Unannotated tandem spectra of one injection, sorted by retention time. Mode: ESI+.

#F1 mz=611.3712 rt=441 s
# mz;height (%)
359.1956;8.8
360.1988;18.9
361.2014;17.3
484.2800;9.1
485.2822;44.7
486.2852;100.0
611.3698;36.6

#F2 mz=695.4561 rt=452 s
# mz;height (%)
695.4528;100.0

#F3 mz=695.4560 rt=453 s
# mz;height (%)
695.4530;100.0

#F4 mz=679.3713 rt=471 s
# mz;height (%)
371.1956;39.9
372.2034;100.0
497.2869;10.5
554.2845;9.5

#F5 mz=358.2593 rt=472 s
# mz;height (%)
60.0804;2.1
81.0695;8.8
83.0846;1.1
85.0277;2.9
95.0850;7.6
99.0434;1.1
115.0751;2.0
137.1320;31.4
144.1016;2.0
145.0492;3.4
155.1425;26.7
179.1422;0.9
197.1545;0.8
281.1754;1.1
294.2075;2.8
299.1844;9.8
358.2597;100.0

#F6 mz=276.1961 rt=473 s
# mz;height (%)
191.0937;0.7
276.1951;100.0

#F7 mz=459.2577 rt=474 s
# mz;height (%)
458.3262;37.1
459.2553;100.0
459.3252;15.5

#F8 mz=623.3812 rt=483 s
# mz;height (%)
180.1015;2.4
373.2119;12.6
374.2144;19.9
375.2165;18.6
498.2942;25.7
499.2979;51.8
500.3004;100.0
501.3026;11.5
623.3780;3.4

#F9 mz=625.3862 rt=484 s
# mz;height (%)
373.2104;10.0
374.2140;17.8
375.2169;18.3
498.2942;7.6
499.2974;43.2
500.3002;100.0
625.3839;27.9

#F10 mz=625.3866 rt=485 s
# mz;height (%)
373.2111;8.3
374.2141;20.2
375.2168;17.2
498.2948;8.8
499.2980;41.8
500.3006;100.0
625.3839;32.1

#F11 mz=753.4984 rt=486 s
# mz;height (%)
191.1359;0.6
753.4943;100.0

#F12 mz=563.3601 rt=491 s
# mz;height (%)
313.1901;38.6
314.1979;100.0
438.2737;25.7
439.2811;25.5
440.2892;5.6
563.3648;43.1

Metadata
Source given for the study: environmental samples
Instrument: LTQ Orbitrap Elite
Preparation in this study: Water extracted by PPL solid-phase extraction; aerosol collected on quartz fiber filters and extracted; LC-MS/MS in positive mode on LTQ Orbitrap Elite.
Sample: material: seawater or river water; extract: PPL solid-phase extraction; site: Tijuana River; method: LC-MS/MS positive mode, LTQ Orbitrap Elite; setting: river water (Tijuana River); latitude and longitude as deposited: 32.55 N, 117.08 W
Data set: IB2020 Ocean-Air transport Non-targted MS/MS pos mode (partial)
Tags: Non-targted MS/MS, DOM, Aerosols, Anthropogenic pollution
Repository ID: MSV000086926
